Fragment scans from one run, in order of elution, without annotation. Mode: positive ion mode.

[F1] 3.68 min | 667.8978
{89.060, 60}
{90.065, 8}
{103.041, 9}
{124.084, 9}
{131.075, 8}
{133.087, 61}
{144.075, 21}
{147.064, 6}
{175.093, 12}
{177.113, 40}
{178.113, 7}
{188.106, 10}
{193.046, 13}
{210.121, 7}
{221.140, 14}
{232.125, 11}
{237.075, 16}
{243.149, 14}
{265.165, 12}
{317.710, 8}
{331.166, 7}
{436.013, 6}
{547.355, 6}
{569.309, 6}
{613.346, 6}
{656.910, 21}
{657.403, 12}
{659.244, 7}
{659.384, 17}
{659.890, 45}
{660.379, 9}
{664.392, 7}
{665.427, 29}
{665.918, 21}
{667.899, 100}

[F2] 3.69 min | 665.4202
{87.047, 12}
{89.059, 94}
{117.089, 12}
{133.086, 100}
{134.092, 14}
{166.088, 20}
{177.112, 49}
{232.133, 17}
{237.073, 16}
{239.151, 13}
{240.121, 11}
{251.082, 13}
{254.150, 17}
{265.165, 11}
{325.127, 12}
{327.201, 16}
{331.176, 12}
{340.221, 15}
{344.140, 10}
{375.194, 10}
{391.280, 12}
{496.796, 11}
{502.297, 14}
{621.831, 11}
{635.434, 11}
{650.651, 17}
{655.882, 11}
{656.908, 63}
{657.404, 38}
{659.321, 15}
{659.387, 59}
{659.884, 26}
{662.343, 23}
{662.841, 17}
{663.380, 19}
{665.417, 63}

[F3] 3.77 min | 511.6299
{89.059, 94}
{124.081, 31}
{133.085, 100}
{144.078, 66}
{166.090, 75}
{177.113, 95}
{188.103, 88}
{209.756, 14}
{211.205, 13}
{213.795, 18}
{215.129, 59}
{216.133, 18}
{218.094, 12}
{221.121, 28}
{229.087, 13}
{232.125, 23}
{235.756, 17}
{239.144, 13}
{254.144, 29}
{263.147, 29}
{309.177, 26}
{351.883, 12}
{403.245, 13}
{481.811, 17}
{498.307, 18}
{498.964, 14}
{504.297, 16}
{505.659, 14}
{506.617, 14}

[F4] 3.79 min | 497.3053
{80.054, 8}
{89.060, 57}
{102.067, 9}
{124.079, 12}
{133.085, 100}
{134.088, 16}
{144.078, 17}
{146.097, 8}
{155.098, 28}
{166.088, 6}
{175.096, 8}
{177.113, 43}
{178.111, 4}
{186.127, 4}
{188.105, 5}
{190.102, 5}
{199.125, 8}
{200.129, 4}
{210.118, 23}
{215.127, 16}
{216.127, 6}
{219.122, 4}
{221.138, 17}
{222.145, 8}
{232.128, 9}
{235.093, 4}
{239.154, 4}
{243.157, 10}
{265.168, 8}
{269.826, 3}
{276.154, 4}
{283.184, 7}
{406.245, 5}
{438.238, 3}
{479.282, 7}
{491.948, 4}

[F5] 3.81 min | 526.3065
{89.059, 66}
{90.064, 12}
{102.067, 24}
{117.093, 13}
{133.087, 100}
{144.079, 45}
{166.091, 68}
{175.095, 16}
{177.112, 28}
{188.105, 57}
{207.054, 13}
{210.116, 60}
{221.114, 20}
{221.138, 13}
{232.132, 16}
{243.145, 17}
{247.037, 12}
{265.164, 12}
{270.123, 13}
{277.174, 11}
{283.169, 18}
{298.169, 17}
{345.881, 13}
{519.310, 14}
{520.631, 36}
{523.349, 15}

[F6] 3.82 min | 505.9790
{80.053, 13}
{87.042, 13}
{89.059, 93}
{90.064, 14}
{102.067, 20}
{111.072, 18}
{124.080, 25}
{131.069, 9}
{133.085, 100}
{134.087, 10}
{144.077, 7}
{146.093, 24}
{155.100, 36}
{175.096, 10}
{177.111, 79}
{178.111, 8}
{182.033, 5}
{188.104, 12}
{195.142, 5}
{199.127, 31}
{210.114, 10}
{221.140, 27}
{232.129, 8}
{240.090, 4}
{243.162, 5}
{254.112, 5}
{254.142, 6}
{265.159, 5}
{276.160, 5}
{283.180, 7}
{417.509, 4}
{441.271, 5}
{456.056, 5}
{483.134, 5}
{503.166, 5}
{504.164, 5}

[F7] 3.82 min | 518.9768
{87.042, 10}
{89.059, 65}
{99.989, 4}
{102.067, 20}
{103.036, 6}
{111.076, 7}
{117.089, 4}
{124.080, 27}
{133.052, 5}
{133.086, 100}
{134.089, 5}
{135.107, 5}
{144.082, 4}
{146.093, 16}
{147.067, 3}
{155.100, 33}
{164.104, 6}
{166.090, 11}
{168.106, 5}
{175.096, 6}
{177.113, 54}
{178.120, 5}
{188.105, 9}
{190.118, 8}
{199.125, 15}
{215.142, 4}
{219.118, 4}
{221.140, 19}
{223.160, 4}
{236.126, 4}
{243.153, 5}
{265.162, 10}
{299.176, 4}
{309.187, 6}
{516.285, 4}
{517.331, 4}

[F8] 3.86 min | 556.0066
{80.058, 14}
{89.059, 100}
{90.059, 6}
{102.068, 11}
{124.081, 21}
{133.085, 64}
{144.022, 7}
{146.093, 15}
{148.035, 6}
{155.098, 14}
{164.104, 11}
{166.092, 24}
{168.111, 11}
{177.113, 49}
{188.102, 17}
{199.123, 31}
{210.111, 9}
{215.131, 8}
{219.116, 6}
{221.138, 28}
{223.154, 7}
{229.126, 7}
{230.155, 11}
{249.823, 8}
{254.143, 16}
{261.171, 8}
{265.164, 7}
{295.693, 7}
{419.234, 9}
{485.291, 7}
{523.326, 9}
{543.323, 12}
{552.967, 8}

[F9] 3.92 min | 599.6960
{80.055, 11}
{89.059, 100}
{102.067, 24}
{133.085, 96}
{144.077, 15}
{155.100, 33}
{159.906, 11}
{166.092, 48}
{175.089, 16}
{177.111, 32}
{188.102, 29}
{190.120, 11}
{199.123, 28}
{210.118, 16}
{213.788, 10}
{214.118, 10}
{219.124, 16}
{221.140, 48}
{226.107, 11}
{298.170, 15}
{314.872, 12}
{336.870, 11}
{371.252, 10}
{387.208, 10}
{404.918, 10}
{437.241, 10}
{462.237, 10}
{470.500, 10}
{539.208, 10}
{558.455, 11}
{572.704, 11}
{592.686, 11}
{594.001, 11}
{594.662, 18}
{598.039, 10}

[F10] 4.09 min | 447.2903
{125.093, 5}
{188.106, 6}
{193.050, 6}
{194.053, 11}
{210.120, 6}
{215.125, 13}
{222.129, 6}
{237.073, 27}
{238.084, 6}
{269.141, 6}
{271.218, 9}
{292.113, 5}
{295.159, 5}
{324.889, 6}
{327.080, 5}
{341.231, 5}
{359.692, 7}
{363.198, 6}
{371.016, 6}
{372.054, 5}
{375.734, 6}
{385.090, 9}
{397.732, 9}
{410.198, 6}
{413.333, 5}
{425.116, 6}
{427.150, 7}
{427.240, 6}
{428.317, 42}
{429.120, 11}
{429.316, 26}
{429.747, 6}
{430.337, 13}
{444.345, 5}
{445.223, 5}
{447.294, 100}

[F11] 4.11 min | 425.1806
{95.089, 6}
{97.099, 10}
{117.093, 15}
{133.959, 5}
{145.047, 12}
{147.082, 7}
{150.058, 7}
{153.093, 8}
{159.034, 6}
{163.112, 7}
{177.113, 7}
{201.150, 6}
{215.127, 5}
{223.134, 16}
{245.154, 9}
{247.095, 9}
{252.138, 5}
{305.134, 19}
{348.988, 8}
{352.821, 5}
{352.988, 7}
{365.166, 11}
{367.020, 14}
{367.100, 6}
{385.168, 6}
{388.253, 7}
{389.107, 7}
{406.723, 7}
{423.143, 5}
{423.174, 16}
{423.230, 5}
{425.182, 100}

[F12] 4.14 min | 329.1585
{89.961, 41}
{90.951, 20}
{139.080, 49}
{159.113, 20}
{190.919, 31}
{205.004, 19}
{222.964, 26}
{225.161, 18}
{237.142, 39}
{249.095, 27}
{257.071, 20}
{266.024, 32}
{282.179, 35}
{283.043, 34}
{283.155, 100}
{292.018, 39}
{293.205, 32}
{297.925, 40}
{305.132, 30}
{306.089, 24}
{309.152, 22}
{327.122, 28}
{327.171, 31}
{327.212, 33}

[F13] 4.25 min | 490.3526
{95.073, 7}
{96.083, 10}
{133.103, 15}
{157.090, 7}
{160.074, 8}
{161.133, 16}
{165.094, 7}
{175.109, 8}
{179.085, 7}
{180.115, 7}
{186.139, 10}
{189.089, 7}
{193.049, 21}
{199.130, 11}
{237.077, 7}
{242.156, 8}
{261.055, 8}
{273.227, 20}
{274.241, 9}
{355.171, 15}
{358.035, 8}
{410.099, 9}
{412.058, 8}
{412.317, 42}
{413.328, 7}
{421.944, 12}
{429.121, 8}
{429.257, 8}
{430.328, 46}
{431.341, 15}
{445.988, 7}
{456.272, 8}
{472.339, 20}
{480.138, 7}
{488.288, 9}
{490.359, 100}

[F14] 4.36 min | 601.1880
{89.058, 10}
{133.086, 4}
{137.043, 4}
{139.934, 5}
{143.106, 8}
{149.128, 5}
{177.113, 5}
{185.025, 6}
{193.081, 5}
{211.094, 5}
{215.033, 9}
{251.079, 4}
{258.144, 4}
{261.037, 5}
{303.132, 6}
{309.842, 8}
{375.029, 4}
{376.975, 5}
{387.102, 11}
{388.432, 7}
{409.170, 6}
{425.233, 7}
{431.112, 6}
{469.309, 5}
{498.497, 4}
{516.774, 6}
{516.952, 5}
{536.028, 4}
{538.015, 6}
{568.212, 4}
{573.987, 6}
{574.073, 4}
{595.605, 5}
{599.182, 4}
{599.266, 10}
{601.188, 100}

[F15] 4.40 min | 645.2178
{95.046, 8}
{120.089, 9}
{131.067, 7}
{135.114, 6}
{145.103, 6}
{147.047, 8}
{188.112, 7}
{190.043, 7}
{191.108, 7}
{213.140, 8}
{237.057, 6}
{258.147, 6}
{283.108, 6}
{284.203, 7}
{289.949, 6}
{299.081, 7}
{305.115, 9}
{329.141, 6}
{329.838, 9}
{344.960, 8}
{350.092, 13}
{369.684, 10}
{387.030, 9}
{496.460, 6}
{506.802, 8}
{525.254, 7}
{527.224, 6}
{550.310, 6}
{559.215, 6}
{583.240, 7}
{600.007, 6}
{613.155, 7}
{622.043, 7}
{626.064, 7}
{642.289, 10}
{645.215, 100}

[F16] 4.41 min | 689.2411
{186.044, 3}
{190.963, 3}
{193.051, 5}
{225.146, 3}
{233.064, 6}
{255.109, 5}
{257.014, 3}
{273.143, 3}
{332.076, 4}
{341.149, 4}
{348.245, 5}
{385.088, 3}
{386.094, 3}
{413.089, 4}
{416.898, 3}
{429.027, 4}
{439.769, 3}
{441.214, 4}
{457.200, 3}
{465.288, 6}
{473.085, 3}
{488.467, 3}
{525.290, 3}
{531.003, 3}
{533.243, 4}
{551.657, 6}
{566.256, 3}
{573.142, 3}
{575.370, 4}
{585.177, 3}
{611.148, 3}
{623.111, 4}
{624.320, 3}
{652.293, 4}
{687.340, 3}
{689.241, 100}

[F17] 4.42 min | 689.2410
{89.059, 5}
{120.063, 5}
{132.079, 4}
{142.025, 4}
{143.110, 5}
{149.023, 5}
{155.093, 6}
{177.106, 6}
{201.785, 7}
{202.184, 5}
{274.178, 5}
{279.232, 5}
{287.011, 6}
{287.163, 6}
{324.036, 4}
{351.856, 7}
{357.167, 5}
{361.033, 4}
{361.078, 5}
{387.158, 6}
{431.116, 5}
{553.844, 7}
{569.322, 4}
{577.153, 5}
{596.319, 7}
{599.294, 6}
{600.212, 5}
{615.730, 5}
{641.372, 5}
{651.062, 6}
{653.082, 4}
{673.330, 5}
{686.328, 5}
{686.971, 5}
{687.389, 4}
{689.244, 100}

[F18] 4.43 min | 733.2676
{130.965, 5}
{171.043, 4}
{175.113, 5}
{193.049, 13}
{212.998, 4}
{227.055, 6}
{238.074, 4}
{257.179, 7}
{274.988, 4}
{301.013, 4}
{313.058, 4}
{353.032, 6}
{373.084, 3}
{375.200, 3}
{385.035, 4}
{386.096, 4}
{435.168, 4}
{452.197, 5}
{470.272, 4}
{512.979, 3}
{513.286, 3}
{521.210, 4}
{569.800, 4}
{582.015, 6}
{600.898, 4}
{620.985, 4}
{621.063, 4}
{649.090, 4}
{651.218, 4}
{677.357, 3}
{688.283, 3}
{689.093, 5}
{694.016, 3}
{713.233, 6}
{731.300, 9}
{733.268, 100}

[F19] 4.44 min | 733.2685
{87.043, 5}
{131.065, 3}
{137.095, 5}
{144.089, 3}
{178.112, 4}
{195.058, 3}
{209.067, 3}
{237.075, 3}
{255.058, 3}
{272.947, 3}
{315.017, 3}
{340.151, 3}
{359.084, 4}
{373.138, 3}
{378.954, 3}
{385.091, 3}
{386.099, 4}
{434.163, 4}
{455.117, 3}
{463.002, 3}
{465.002, 4}
{497.225, 7}
{511.274, 4}
{529.192, 4}
{530.287, 3}
{564.253, 4}
{591.515, 4}
{620.368, 3}
{638.333, 3}
{691.860, 3}
{695.305, 3}
{706.990, 3}
{729.329, 3}
{730.071, 3}
{730.400, 3}
{733.270, 100}

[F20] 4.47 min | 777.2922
{123.042, 4}
{149.020, 5}
{210.118, 3}
{215.024, 7}
{237.037, 4}
{342.069, 4}
{345.107, 3}
{361.078, 3}
{363.159, 3}
{385.095, 5}
{386.095, 10}
{390.157, 4}
{409.137, 3}
{414.069, 3}
{419.224, 3}
{436.206, 3}
{486.001, 5}
{489.280, 3}
{559.899, 3}
{619.172, 3}
{643.262, 3}
{656.949, 4}
{659.278, 4}
{667.904, 3}
{707.267, 3}
{739.364, 3}
{740.296, 3}
{756.308, 9}
{765.947, 4}
{773.308, 5}
{773.359, 4}
{773.910, 3}
{774.339, 5}
{775.119, 3}
{775.404, 3}
{777.294, 100}

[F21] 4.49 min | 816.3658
{89.050, 7}
{90.017, 13}
{133.089, 21}
{135.098, 8}
{155.096, 9}
{175.038, 8}
{177.113, 20}
{191.070, 8}
{193.048, 28}
{233.156, 9}
{259.169, 8}
{281.097, 9}
{295.089, 8}
{341.063, 7}
{349.076, 7}
{359.078, 7}
{382.897, 8}
{384.918, 7}
{385.093, 100}
{386.097, 13}
{387.158, 8}
{429.113, 33}
{430.134, 16}
{540.400, 9}
{558.313, 7}
{559.101, 8}
{662.295, 8}
{677.389, 9}
{699.384, 7}
{719.188, 8}
{772.960, 8}
{799.340, 23}
{813.273, 7}
{813.310, 12}
{814.469, 12}
{816.366, 76}

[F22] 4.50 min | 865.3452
{89.060, 4}
{133.088, 3}
{151.078, 3}
{181.100, 4}
{227.009, 3}
{237.076, 4}
{241.094, 4}
{256.947, 3}
{288.064, 3}
{323.175, 4}
{341.064, 4}
{361.087, 3}
{386.092, 10}
{430.122, 11}
{474.168, 5}
{476.763, 3}
{480.254, 3}
{507.272, 7}
{531.143, 3}
{545.268, 3}
{563.117, 3}
{563.203, 4}
{569.034, 3}
{589.671, 4}
{629.284, 3}
{664.696, 3}
{790.365, 4}
{819.965, 3}
{822.347, 4}
{835.530, 4}
{844.366, 3}
{861.371, 4}
{861.401, 3}
{862.412, 11}
{862.515, 3}
{865.343, 100}

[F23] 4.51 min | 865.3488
{140.076, 4}
{147.043, 5}
{185.130, 6}
{193.051, 9}
{204.141, 5}
{219.067, 9}
{233.176, 5}
{235.118, 4}
{295.135, 5}
{343.074, 7}
{348.741, 5}
{369.010, 4}
{385.085, 7}
{385.112, 4}
{386.091, 8}
{397.172, 4}
{419.232, 5}
{429.110, 13}
{432.131, 6}
{447.152, 4}
{455.131, 5}
{480.158, 5}
{499.164, 5}
{517.175, 5}
{634.193, 4}
{726.312, 5}
{750.842, 4}
{762.784, 5}
{777.185, 5}
{790.483, 5}
{839.086, 4}
{849.306, 4}
{851.339, 7}
{862.392, 5}
{862.930, 5}
{865.350, 100}

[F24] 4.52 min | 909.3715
{97.029, 5}
{103.040, 5}
{177.111, 4}
{193.048, 10}
{238.081, 7}
{289.114, 5}
{297.150, 4}
{316.978, 5}
{341.068, 5}
{351.210, 5}
{385.095, 7}
{386.100, 12}
{400.276, 6}
{430.145, 5}
{459.077, 4}
{505.166, 4}
{544.221, 4}
{549.723, 4}
{551.305, 5}
{579.754, 4}
{613.040, 4}
{644.294, 5}
{749.834, 5}
{771.731, 4}
{781.434, 4}
{811.407, 4}
{819.704, 4}
{825.317, 4}
{832.411, 4}
{843.250, 5}
{852.270, 4}
{881.740, 4}
{905.424, 9}
{906.355, 4}
{906.419, 8}
{909.368, 100}

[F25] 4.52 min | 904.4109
{89.059, 15}
{99.045, 13}
{133.084, 17}
{134.094, 11}
{149.024, 24}
{161.098, 12}
{177.111, 11}
{193.049, 24}
{220.066, 18}
{231.170, 11}
{237.075, 29}
{239.125, 12}
{261.085, 14}
{282.112, 13}
{305.004, 17}
{327.206, 11}
{341.084, 14}
{353.092, 11}
{358.992, 15}
{385.089, 100}
{386.105, 31}
{429.118, 64}
{430.120, 22}
{465.696, 13}
{472.081, 17}
{475.146, 13}
{549.707, 20}
{580.173, 12}
{627.994, 11}
{783.650, 22}
{807.879, 15}
{823.565, 16}
{841.329, 14}
{883.428, 11}
{900.075, 15}
{904.417, 73}

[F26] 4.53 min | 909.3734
{95.050, 5}
{99.040, 4}
{131.073, 5}
{131.090, 4}
{216.190, 6}
{221.119, 4}
{240.066, 4}
{266.073, 4}
{308.097, 5}
{320.023, 4}
{345.157, 4}
{359.032, 6}
{385.088, 14}
{386.093, 9}
{387.131, 4}
{429.121, 4}
{430.076, 4}
{439.849, 5}
{456.107, 5}
{507.274, 4}
{527.220, 5}
{530.325, 5}
{531.461, 6}
{533.353, 6}
{536.005, 4}
{551.316, 6}
{637.240, 4}
{699.252, 4}
{719.347, 4}
{798.834, 5}
{831.394, 4}
{878.334, 4}
{892.300, 5}
{905.409, 7}
{907.316, 4}
{909.368, 100}

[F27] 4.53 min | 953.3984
{93.069, 4}
{133.086, 3}
{140.916, 5}
{177.125, 4}
{179.033, 3}
{193.049, 8}
{206.110, 3}
{230.992, 5}
{357.230, 5}
{380.183, 3}
{381.147, 3}
{385.080, 10}
{409.138, 3}
{411.110, 3}
{430.120, 6}
{441.943, 4}
{463.186, 3}
{474.131, 3}
{573.252, 4}
{612.032, 3}
{640.056, 3}
{642.176, 3}
{659.866, 4}
{661.323, 4}
{681.287, 3}
{699.288, 4}
{763.352, 3}
{765.662, 5}
{766.772, 3}
{885.008, 4}
{911.348, 4}
{927.024, 3}
{949.438, 11}
{950.427, 5}
{951.468, 3}
{953.398, 100}

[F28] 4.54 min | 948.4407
{128.059, 13}
{133.088, 33}
{142.951, 14}
{157.098, 16}
{197.042, 13}
{200.139, 13}
{219.760, 18}
{263.084, 13}
{330.041, 14}
{341.058, 22}
{364.092, 18}
{369.142, 13}
{385.092, 100}
{386.094, 21}
{421.036, 13}
{429.123, 38}
{464.293, 16}
{473.146, 16}
{497.043, 14}
{519.182, 12}
{538.901, 19}
{545.009, 18}
{601.955, 14}
{605.277, 13}
{625.149, 14}
{632.328, 23}
{654.756, 13}
{663.768, 15}
{695.178, 13}
{719.884, 13}
{767.276, 17}
{811.034, 14}
{864.839, 14}
{893.810, 20}
{945.242, 14}
{948.448, 96}

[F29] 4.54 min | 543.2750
{116.073, 12}
{159.118, 8}
{201.134, 8}
{217.124, 7}
{221.137, 13}
{238.096, 9}
{254.136, 12}
{277.128, 8}
{285.008, 9}
{285.184, 9}
{301.144, 9}
{307.092, 8}
{314.259, 7}
{349.196, 7}
{386.281, 12}
{393.985, 12}
{394.411, 8}
{395.486, 8}
{399.180, 8}
{404.676, 9}
{404.850, 10}
{427.171, 8}
{435.153, 13}
{478.940, 8}
{479.197, 7}
{481.208, 8}
{481.990, 7}
{497.070, 9}
{500.150, 11}
{504.091, 9}
{509.499, 12}
{511.022, 7}
{540.173, 9}
{541.168, 19}
{541.220, 76}
{543.278, 100}

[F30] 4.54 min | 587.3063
{97.066, 7}
{107.083, 9}
{109.062, 6}
{117.093, 10}
{133.089, 9}
{139.115, 7}
{155.096, 11}
{177.108, 11}
{195.138, 7}
{215.120, 9}
{221.140, 9}
{229.148, 10}
{263.951, 8}
{264.173, 7}
{273.134, 7}
{282.200, 7}
{303.128, 12}
{330.182, 12}
{343.191, 14}
{399.241, 7}
{405.088, 8}
{447.246, 8}
{465.220, 11}
{472.806, 7}
{473.260, 7}
{474.258, 7}
{513.071, 10}
{515.198, 7}
{517.276, 14}
{521.085, 9}
{525.072, 6}
{526.223, 6}
{583.693, 8}
{584.247, 25}
{585.258, 26}
{587.303, 100}

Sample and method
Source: Homo sapiens
MS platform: maXis impact HD
Preparation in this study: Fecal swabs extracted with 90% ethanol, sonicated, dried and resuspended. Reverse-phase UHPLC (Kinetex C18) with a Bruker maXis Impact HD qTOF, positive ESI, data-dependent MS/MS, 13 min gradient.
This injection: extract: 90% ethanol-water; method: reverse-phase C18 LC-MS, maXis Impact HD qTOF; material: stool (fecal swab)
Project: American Gut Phase 1 - Metabolomics
Keywords: human, stool, fecal, metabolome
